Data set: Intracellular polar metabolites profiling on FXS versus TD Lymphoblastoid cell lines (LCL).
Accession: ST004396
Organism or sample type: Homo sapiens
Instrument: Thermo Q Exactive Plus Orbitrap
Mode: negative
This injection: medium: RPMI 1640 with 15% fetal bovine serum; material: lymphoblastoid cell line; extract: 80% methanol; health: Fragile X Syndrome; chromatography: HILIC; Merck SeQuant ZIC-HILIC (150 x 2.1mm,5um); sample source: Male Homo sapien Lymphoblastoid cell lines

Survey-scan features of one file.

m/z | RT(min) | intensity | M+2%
107.043 | 0.95 | 3.1e5 | -
74.023 | 0.95 | 2.1e5 | -
107.037 | 0.95 | 8.1e4 | -
137.046 | 0.95 | 5.6e4 | -
168.041 | 0.95 | 5.1e4 | -
74.992 | 0.95 | 4.3e4 | -
154.061 | 0.95 | 4.0e4 | -
101.034 | 0.95 | 4.0e4 | -
152.082 | 0.95 | 3.8e4 | -
213.078 | 1.00 | 3.8e4 | -
118.040 | 1.08 | 4.1e5 | -
123.055 | 1.08 | 3.8e5 | -
138.066 | 1.08 | 2.1e5 | -
84.019 | 1.08 | 7.7e4 | -
117.020 | 1.08 | 5.7e4 | -
123.030 | 1.08 | 4.9e4 | -
185.046 | 1.08 | 4.6e4 | -
154.061 | 1.08 | 4.6e4 | -
106.036 | 1.08 | 4.3e4 | -
180.077 | 1.08 | 4.2e4 | -
218.104 | 1.08 | 3.9e4 | -
223.798 | 1.15 | 1.1e5 | -
97.028 | 1.15 | 4.0e4 | -
80.964 | 1.17 | 2.8e5 | -
172.070 | 1.22 | 5.3e4 | -
121.059 | 1.22 | 5.1e4 | -
185.111 | 1.22 | 3.9e4 | -
148.062 | 1.24 | 5.7e4 | -
107.036 | 1.27 | 8.9e4 | -
230.068 | 1.27 | 5.5e4 | -
135.038 | 1.27 | 5.4e4 | -
83.012 | 1.27 | 3.9e4 | -
156.110 | 1.27 | 3.9e4 | -
138.066 | 1.34 | 2.3e5 | -
118.040 | 1.37 | 3.7e5 | -
225.089 | 1.37 | 1.1e5 | -
107.036 | 1.37 | 9.0e4 | -
169.051 | 1.37 | 5.9e4 | -
230.104 | 1.37 | 5.8e4 | -
199.062 | 1.37 | 5.5e4 | -
187.081 | 1.37 | 4.6e4 | -
218.104 | 1.37 | 4.6e4 | -
155.035 | 1.37 | 4.5e4 | -
122.966 | 1.39 | 5.8e4 | -
138.066 | 1.44 | 1.6e5 | -
206.046 | 1.44 | 5.5e4 | -
213.078 | 1.44 | 4.1e4 | -
115.014 | 1.46 | 7.1e4 | -
188.939 | 1.46 | 5.0e4 | -
123.066 | 1.49 | 4.1e4 | -
76.003 | 1.53 | 1.4e5 | -
76.987 | 1.53 | 1.2e5 | -
100.998 | 1.53 | 7.1e4 | -
109.003 | 1.53 | 4.6e4 | -
190.062 | 1.53 | 4.3e4 | -
139.014 | 1.53 | 3.9e4 | -
80.964 | 1.56 | 3.0e5 | -
172.957 | 1.56 | 5.1e4 | -
105.935 | 1.56 | 5.1e4 | -
144.974 | 1.58 | 4.4e4 | -
206.163 | 1.66 | 3.8e4 | -
151.039 | 1.66 | 3.7e4 | -
80.964 | 1.68 | 2.9e5 | -
170.996 | 1.68 | 8.6e4 | -
211.073 | 1.68 | 5.3e4 | -
158.035 | 1.68 | 4.9e4 | -
114.018 | 1.70 | 3.8e5 | -
147.067 | 1.70 | 3.2e5 | -
138.066 | 1.70 | 2.3e5 | -
152.046 | 1.70 | 1.6e5 | -
190.073 | 1.70 | 1.3e5 | -
162.078 | 1.70 | 1.1e5 | -
188.057 | 1.70 | 1.0e5 | -
179.057 | 1.70 | 7.5e4 | -
148.062 | 1.70 | 5.7e4 | -
123.030 | 1.70 | 5.4e4 | -
149.054 | 1.70 | 5.3e4 | -
108.032 | 1.70 | 4.6e4 | -
112.003 | 1.70 | 4.4e4 | -
108.044 | 1.70 | 4.2e4 | -
158.054 | 1.70 | 4.1e4 | -
156.110 | 1.70 | 4.0e4 | -
144.019 | 1.70 | 3.7e4 | -
80.964 | 1.80 | 3.2e5 | -
117.054 | 1.80 | 4.5e4 | -
146.024 | 1.80 | 4.5e4 | -
332.174 | 1.81 | 5.4e4 | -
465.305 | 1.83 | 7.0e4 | -
489.278 | 1.83 | 6.5e4 | -
418.271 | 1.83 | 3.8e4 | -
836.546 | 1.85 | 2.4e5 | -
834.531 | 1.85 | 2.0e5 | -
747.520 | 1.85 | 2.0e5 | -
911.567 | 1.85 | 1.1e5 | -
547.284 | 1.85 | 7.8e4 | -
810.531 | 1.85 | 6.7e4 | -
913.581 | 1.85 | 5.3e4 | -
909.551 | 1.85 | 5.3e4 | -
393.769 | 1.85 | 1.2e5 | -
412.967 | 1.85 | 9.3e4 | -
462.964 | 1.85 | 5.0e4 | -
367.358 | 1.85 | 3.9e4 | -
788.548 | 1.87 | 3.6e5 | -
172.062 | 1.87 | 2.3e5 | -
318.980 | 1.87 | 2.0e5 | -
883.536 | 1.87 | 1.6e5 | -
107.036 | 1.87 | 1.1e5 | -
760.515 | 1.87 | 9.6e4 | -
861.551 | 1.87 | 9.1e4 | -
812.546 | 1.87 | 8.8e4 | -
156.056 | 1.87 | 8.7e4 | -
174.066 | 1.87 | 8.4e4 | -
786.531 | 1.87 | 7.8e4 | -
417.769 | 1.87 | 7.6e4 | -
151.061 | 1.87 | 7.4e4 | -
237.089 | 1.87 | 6.3e4 | -
241.084 | 1.87 | 6.1e4 | -
203.057 | 1.87 | 6.0e4 | -
94.040 | 1.87 | 5.9e4 | -
126.030 | 1.87 | 5.5e4 | -
199.062 | 1.87 | 5.4e4 | -
92.032 | 1.87 | 5.3e4 | -
224.094 | 1.87 | 5.1e4 | -
90.026 | 1.87 | 5.0e4 | -
142.040 | 1.87 | 4.9e4 | -
223.073 | 1.87 | 4.9e4 | -
242.105 | 1.87 | 4.5e4 | -
264.100 | 1.87 | 4.4e4 | -
251.105 | 1.87 | 4.4e4 | -
226.109 | 1.87 | 4.2e4 | -
257.116 | 1.87 | 4.2e4 | -
252.100 | 1.87 | 4.1e4 | -
362.970 | 1.88 | 2.1e5 | -
313.079 | 1.88 | 1.4e5 | -
564.345 | 1.88 | 1.4e5 | -
368.977 | 1.88 | 9.2e4 | -
416.761 | 1.88 | 6.6e4 | -
312.973 | 1.88 | 6.3e4 | -
421.227 | 1.88 | 5.5e4 | -
433.141 | 1.88 | 4.1e4 | -
165.040 | 1.90 | 3.8e5 | -
766.541 | 1.90 | 3.0e5 | -
213.089 | 1.90 | 1.6e5 | -
748.528 | 1.90 | 1.6e5 | -
277.185 | 1.90 | 1.3e5 | -
200.094 | 1.90 | 1.3e5 | -
268.983 | 1.90 | 1.1e5 | -
385.215 | 1.90 | 1.1e5 | -
772.529 | 1.90 | 8.1e4 | -
204.089 | 1.90 | 7.5e4 | -
185.045 | 1.90 | 7.3e4 | -
315.137 | 1.90 | 5.9e4 | -
580.340 | 1.90 | 5.5e4 | -
379.753 | 1.90 | 4.8e4 | -
431.199 | 1.90 | 4.6e4 | -
239.060 | 1.90 | 2.7e5 | -
223.028 | 1.90 | 9.3e4 | -
333.171 | 1.90 | 7.3e4 | -
291.200 | 1.90 | 4.4e4 | -
327.233 | 1.90 | 3.8e4 | -
323.169 | 1.90 | 3.8e4 | -
138.066 | 1.92 | 2.7e5 | -
790.540 | 1.92 | 2.1e5 | -
94.003 | 1.92 | 2.1e5 | -
358.224 | 1.92 | 2.1e5 | -
722.514 | 1.92 | 1.3e5 | -
160.062 | 1.92 | 1.2e5 | -
174.078 | 1.92 | 9.5e4 | -
218.986 | 1.92 | 9.5e4 | -
104.024 | 1.92 | 9.4e4 | -
196.062 | 1.92 | 9.2e4 | -
205.073 | 1.92 | 8.3e4 | -
159.030 | 1.92 | 8.1e4 | -
243.100 | 1.92 | 7.5e4 | -
176.046 | 1.92 | 7.2e4 | -
132.029 | 1.92 | 6.7e4 | -
309.153 | 1.92 | 6.6e4 | -
229.084 | 1.92 | 6.5e4 | -
137.046 | 1.92 | 6.5e4 | -
176.082 | 1.92 | 5.9e4 | -
249.083 | 1.92 | 5.4e4 | -
262.976 | 1.92 | 5.3e4 | -
168.041 | 1.92 | 5.1e4 | -
295.137 | 1.92 | 4.7e4 | -
227.105 | 1.92 | 4.6e4 | -
353.198 | 1.93 | 6.6e4 | -
329.270 | 1.93 | 5.3e4 | -
565.348 | 1.93 | 4.9e4 | -
327.164 | 1.93 | 4.7e4 | -
341.179 | 1.93 | 4.1e4 | -
360.239 | 1.95 | 2.4e5 | -
767.544 | 1.95 | 1.8e5 | -
746.515 | 1.95 | 1.6e5 | -
764.524 | 1.95 | 1.5e5 | -
357.184 | 1.95 | 1.1e5 | -
750.547 | 1.95 | 9.9e4 | -
343.168 | 1.95 | 9.5e4 | -
325.157 | 1.95 | 8.9e4 | -
446.073 | 1.95 | 7.6e4 | -
372.203 | 1.95 | 6.9e4 | -
